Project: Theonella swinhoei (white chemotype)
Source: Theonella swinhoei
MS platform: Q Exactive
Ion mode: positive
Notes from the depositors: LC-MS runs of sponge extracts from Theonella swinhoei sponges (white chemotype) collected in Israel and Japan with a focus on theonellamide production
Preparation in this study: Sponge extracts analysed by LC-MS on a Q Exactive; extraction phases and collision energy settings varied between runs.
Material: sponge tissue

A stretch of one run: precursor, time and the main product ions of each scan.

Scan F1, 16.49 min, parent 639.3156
mz,intensity
566.287,100
565.281,53
493.259,49
567.291,45
494.264,33
479.244,20
551.265,13
465.228,12
639.315,12
538.255,11
533.253,10
579.294,10
568.295,9
185.098,9
537.249,8
480.248,8
495.268,7
421.238,7
466.232,6
552.265,6
507.273,6
550.255,5
184.074,5
580.298,5
127.033,4
503.245,4
534.253,4
447.210,3

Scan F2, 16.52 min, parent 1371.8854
mz,intensity
495.329,100
481.313,74
691.438,51
703.438,47
496.332,33
692.442,24
704.442,22
482.317,22
363.177,10
677.422,9
407.204,9
717.454,9
419.203,8
211.094,7
1371.890,6
685.427,6
693.443,6
463.305,6
281.172,6
705.443,5
375.177,5
197.078,5
497.335,5
477.319,5
673.428,5
718.458,4
899.548,4
678.426,4

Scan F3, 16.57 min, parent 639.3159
mz,intensity
566.287,100
565.281,58
493.259,48
567.292,47
494.264,29
479.244,22
551.263,14
639.316,14
465.227,12
568.295,10
579.297,9
480.248,8
421.236,8
507.273,8
537.249,7
538.254,7
533.253,7
495.270,6
550.261,5
580.301,5
466.233,5
552.270,4
185.098,4
539.260,4
534.261,4
184.073,4
611.286,3
506.268,3

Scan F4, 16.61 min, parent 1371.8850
mz,intensity
495.329,100
481.313,73
691.438,57
703.438,50
496.332,26
692.442,23
704.441,22
482.316,18
407.204,10
363.177,10
419.203,8
211.094,7
677.422,7
1371.889,6
463.303,6
717.454,6
685.427,6
375.177,6
673.427,5
281.172,5
477.318,5
107.086,4
197.078,4
899.550,4
705.445,4
471.272,4
167.068,4
497.335,4

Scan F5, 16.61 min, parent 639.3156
mz,intensity
566.287,100
565.281,59
493.259,55
567.292,48
494.264,32
479.244,21
639.317,14
568.296,13
465.228,12
551.265,11
538.256,11
495.268,9
537.249,9
579.299,9
480.247,8
533.254,7
421.239,7
507.274,7
466.231,6
552.269,6
534.262,5
185.098,5
580.300,5
550.257,4
492.251,4
447.217,4
92.105,4
184.074,3

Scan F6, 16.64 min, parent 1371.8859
mz,intensity
495.329,100
481.313,72
691.438,54
703.438,49
496.332,32
692.442,25
704.441,23
482.317,21
363.177,11
407.204,9
211.094,7
419.204,7
463.303,7
693.445,7
497.335,6
1371.886,6
685.428,6
717.455,5
705.445,5
281.172,5
677.423,5
673.430,5
375.178,4
477.319,4
899.546,4
197.078,4
483.320,4
167.068,4

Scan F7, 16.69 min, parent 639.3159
mz,intensity
566.287,100
565.281,61
493.259,51
567.291,41
494.264,25
479.243,21
639.318,14
465.227,12
551.263,12
538.255,10
579.297,9
533.253,8
480.246,7
568.297,7
495.267,6
537.250,6
421.237,6
466.231,5
507.274,5
550.258,5
552.269,4
449.272,4
580.302,4
506.270,4
185.098,4
447.217,3
539.260,3
534.256,3

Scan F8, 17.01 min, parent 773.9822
mz,intensity
362.207,100
238.144,36
282.181,21
483.359,20
363.213,19
164.107,15
256.165,14
169.097,12
342.278,10
370.274,10
183.113,10
257.191,8
207.101,8
201.123,8
225.124,8
296.196,8
313.273,7
215.179,7
484.364,6
482.300,6
239.147,6
115.087,6
184.073,5
314.208,5
339.289,5
260.201,4
173.130,4
109.101,4

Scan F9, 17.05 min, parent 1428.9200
mz,intensity
495.329,100
717.454,32
496.332,23
673.464,14
718.457,12
733.448,11
734.452,6
477.318,5
211.094,5
281.172,5
735.463,5
674.468,4
497.336,3
389.188,3

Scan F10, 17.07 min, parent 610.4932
mz,intensity
114.066,100
186.124,60
610.494,29
538.436,17
185.098,12
531.239,10
539.440,8
187.127,6
532.242,6
559.234,5
485.233,5
506.418,5
115.070,5
515.243,4
550.258,4
560.235,4

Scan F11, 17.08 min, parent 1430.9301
mz,intensity
495.329,100
496.332,40
717.454,28
718.457,18
673.465,17
497.335,8
674.469,8
733.448,7
735.464,7
734.452,6
211.094,6
719.459,6
281.172,5
477.318,5
389.189,3
167.068,3

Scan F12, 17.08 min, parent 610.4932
mz,intensity
114.066,100
186.124,56
610.494,26
538.437,17
185.098,16
539.440,10
187.127,6
115.070,6
532.242,4

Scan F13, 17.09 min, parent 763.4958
mz,intensity
513.339,100
514.343,34
466.415,18
86.097,15
763.498,14
184.073,8
515.345,5
92.113,5
467.417,5
95.086,4

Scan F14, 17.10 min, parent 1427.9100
mz,intensity
495.329,100
717.454,33
496.332,19
733.448,17
718.457,10
673.463,7
734.452,6
477.318,6
211.094,5
281.173,4
107.086,4
389.192,4
405.187,4
449.215,4
123.081,4
735.460,3
699.443,3

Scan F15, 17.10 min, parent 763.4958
mz,intensity
513.340,100
514.343,37
86.097,21
466.417,21
467.420,10
763.494,10
184.074,9
515.345,6
353.231,4

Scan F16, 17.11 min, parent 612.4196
mz,intensity
114.066,100
186.124,56
610.494,26
538.436,18
185.098,17
539.439,9
187.127,6
115.070,5
532.241,3

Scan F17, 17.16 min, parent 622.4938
mz,intensity
519.430,100
520.434,42
578.504,17
109.076,9
579.508,8
521.437,7
184.073,4

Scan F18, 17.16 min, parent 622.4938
mz,intensity
519.431,100
520.434,45
578.504,16
109.076,11
521.437,10
579.508,8
184.073,4
107.061,3

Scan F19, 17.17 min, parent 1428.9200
mz,intensity
495.329,100
717.454,29
496.332,23
718.458,13
673.466,13
733.449,10
735.462,7
211.094,6
477.318,5
734.448,5
281.172,4
389.192,4
674.469,4
699.444,3
107.086,3

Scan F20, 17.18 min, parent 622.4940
mz,intensity
519.430,100
520.434,58
578.505,15
521.437,13
109.076,12
185.098,9
579.507,9
127.033,6
523.336,5
107.061,4
582.401,4
184.073,4

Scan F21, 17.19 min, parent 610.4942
mz,intensity
114.066,100
186.124,62
610.494,31
538.437,21
505.415,11
185.098,9
539.439,9
506.418,7
187.127,6
115.070,4
531.238,4

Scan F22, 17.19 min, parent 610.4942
mz,intensity
114.066,100
186.124,59
610.494,28
538.436,18
185.098,15
539.440,9
187.127,7
506.419,5
115.070,4

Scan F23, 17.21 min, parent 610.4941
mz,intensity
114.066,100
186.124,55
610.493,25
538.436,20
185.098,17
539.439,9
187.127,6
115.070,4

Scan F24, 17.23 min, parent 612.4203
mz,intensity
114.066,100
186.124,56
610.494,26
538.437,18
185.098,16
539.440,8
187.127,6
115.070,5

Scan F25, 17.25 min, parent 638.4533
mz,intensity
112.051,100
522.405,49
523.408,18
185.098,13
184.073,12
533.446,11
534.451,7
561.249,6
127.033,5
577.435,5
578.442,4
140.082,4
113.054,4
216.097,3
81.070,3
524.413,3

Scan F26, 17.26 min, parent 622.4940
mz,intensity
519.430,100
520.434,44
578.504,15
521.438,9
109.076,9
579.507,7
184.073,4
107.061,3

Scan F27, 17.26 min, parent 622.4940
mz,intensity
519.430,100
520.434,46
578.505,15
109.076,10
521.437,10
579.508,9
184.073,4

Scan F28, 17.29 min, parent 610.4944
mz,intensity
114.066,100
186.124,58
610.494,33
538.437,20
505.415,11
539.440,8
185.098,7
506.419,7
187.127,5
115.070,4

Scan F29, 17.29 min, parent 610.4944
mz,intensity
114.066,100
186.124,57
610.494,31
538.436,19
185.098,13
539.439,9
187.127,6
115.070,6
506.417,5

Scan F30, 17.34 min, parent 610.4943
mz,intensity
114.066,100
186.124,55
610.494,25
538.437,18
185.098,15
539.440,10
187.127,6
115.070,4
140.082,3

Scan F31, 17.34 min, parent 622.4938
mz,intensity
519.430,100
520.434,57
578.503,17
521.438,16
109.076,11
579.508,8
185.098,6
127.033,5
523.336,5
184.073,4
114.067,4
156.102,3
107.061,3
582.399,3
140.082,3

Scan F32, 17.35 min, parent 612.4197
mz,intensity
114.066,100
186.124,57
610.494,27
538.437,18
185.098,14
539.439,10
187.127,6
115.070,5
140.082,4

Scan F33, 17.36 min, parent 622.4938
mz,intensity
519.430,100
520.434,41
578.504,16
109.076,9
579.508,8
521.437,8
184.074,4
107.061,3

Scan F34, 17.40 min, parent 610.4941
mz,intensity
114.066,100
186.124,55
610.494,34
538.436,21
505.415,10
539.440,9
185.098,8
187.127,5
506.419,5
140.082,5
115.070,4

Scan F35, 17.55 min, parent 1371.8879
mz,intensity
495.328,100
691.439,33
703.440,31
496.332,26
481.313,17
704.439,14
692.444,12
677.424,10
717.453,9
363.176,7
211.094,6
1371.876,6
407.203,5
678.423,5
281.172,5
899.537,4
482.314,4
107.086,4
123.080,4
477.320,4
673.428,4
419.205,3

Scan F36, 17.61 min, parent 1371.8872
mz,intensity
495.329,100
691.438,31
496.332,31
703.438,28
692.442,15
704.441,14
481.313,9
211.094,7
497.334,6
407.203,5
899.546,5
363.176,5
677.424,5
693.441,5
281.172,4
477.327,4
419.204,4
375.176,4
717.454,4
1371.896,4
705.452,3

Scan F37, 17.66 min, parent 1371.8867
mz,intensity
495.329,100
691.438,38
703.438,34
496.332,27
692.443,13
704.441,12
211.094,6
363.177,6
407.204,6
477.326,5
281.172,5
481.313,5
375.178,4
899.550,4
1371.892,4
685.426,4
673.425,4
419.204,3
167.068,3

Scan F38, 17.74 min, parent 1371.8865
mz,intensity
495.329,100
691.438,35
703.438,33
496.332,30
692.442,16
704.441,13
363.177,7
211.094,6
477.327,6
407.204,6
281.172,5
497.334,5
419.204,4
375.177,4
899.545,4
693.445,4
705.446,3
1371.886,3
685.427,3

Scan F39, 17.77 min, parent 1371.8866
mz,intensity
495.329,100
691.438,39
703.438,34
496.332,29
692.442,16
704.441,14
363.177,7
211.094,7
407.203,6
899.547,5
477.327,5
281.172,5
375.177,4
419.203,4
1371.894,4
685.428,4
167.068,4
497.336,3

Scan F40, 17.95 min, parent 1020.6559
mz,intensity
593.275,100
594.278,42
533.254,40
534.257,14
595.280,7

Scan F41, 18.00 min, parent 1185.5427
mz,intensity
593.276,100
533.254,47
594.279,39
534.258,18
595.282,6
539.240,4
461.232,4
540.246,3
460.224,3

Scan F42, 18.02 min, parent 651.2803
mz,intensity
112.051,100
573.250,53
536.421,36
574.253,23
487.212,18
537.424,12
601.244,8
499.212,8
488.217,8
517.219,7
545.247,7
576.441,6
500.218,5
575.257,4
473.197,4
529.223,4
592.151,4
501.224,4
602.246,3
489.221,3

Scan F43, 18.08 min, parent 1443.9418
mz,intensity
513.340,100
735.465,67
495.329,59
731.470,34
736.468,29
514.343,26
496.332,17
732.472,12
717.455,6
737.469,5
403.209,3

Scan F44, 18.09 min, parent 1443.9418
mz,intensity
513.339,100
495.329,61
735.465,61
736.468,31
514.343,30
731.469,29
496.332,19
732.473,15
737.470,8
515.344,6
717.457,5
211.094,4
497.335,3
733.475,3
447.236,3
403.208,3

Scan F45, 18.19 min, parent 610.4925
mz,intensity
114.066,100
186.124,53
610.494,31
567.296,23
538.257,22
538.436,19
465.228,13
568.299,10
539.439,9
539.261,9
466.233,8
494.267,8
421.238,7
185.098,6
565.280,6
187.127,6
451.213,5
479.243,5
158.092,5
537.249,4
140.082,4
115.070,4
551.266,4
495.271,4
453.409,3
422.243,3

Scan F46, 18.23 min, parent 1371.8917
mz,intensity
495.329,100
717.454,37
677.423,35
496.332,27
718.458,16
678.426,14
477.319,6
349.161,6
393.188,6
389.193,5
899.550,5
211.094,5
281.172,5
123.081,4
107.086,4
1371.897,4
433.219,4
481.313,4
95.086,4
699.443,3
659.412,3
95.050,3
105.070,3

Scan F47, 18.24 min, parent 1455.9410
mz,intensity
495.329,100
761.480,33
717.454,31
496.332,26
762.483,15
718.457,12
433.219,8
211.094,6
477.245,5
477.319,5
281.172,5
389.193,4
1455.948,4
983.608,3

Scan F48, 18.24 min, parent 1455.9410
mz,intensity
495.329,100
496.332,31
761.480,29
717.454,28
762.483,15
718.458,13
433.219,8
211.094,6
477.318,5
477.245,5
281.172,5
497.334,4
763.488,4
389.193,4
983.606,3
719.461,3

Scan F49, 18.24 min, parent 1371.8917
mz,intensity
495.329,100
677.423,36
717.454,34
496.332,32
718.457,17
678.427,16
211.094,7
477.318,6
349.161,6
393.188,6
281.172,5
389.193,5
433.220,5
497.335,5
719.461,5
699.443,4
1371.892,4
899.549,4
167.068,4
679.430,4
481.314,3

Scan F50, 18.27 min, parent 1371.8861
mz,intensity
495.329,100
496.332,37
717.454,32
677.422,32
718.457,18
678.426,16
497.335,8
477.319,7
211.094,6
349.161,6
393.188,5
389.193,5
281.172,5
679.429,5
719.460,5
433.219,5
167.068,4
699.443,3
899.549,3

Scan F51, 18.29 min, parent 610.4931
mz,intensity
114.066,100
186.124,59
610.494,36
538.436,22
539.439,8
187.127,5
140.082,4
115.070,4
158.093,4
185.098,3
538.258,3
425.378,3
567.294,3
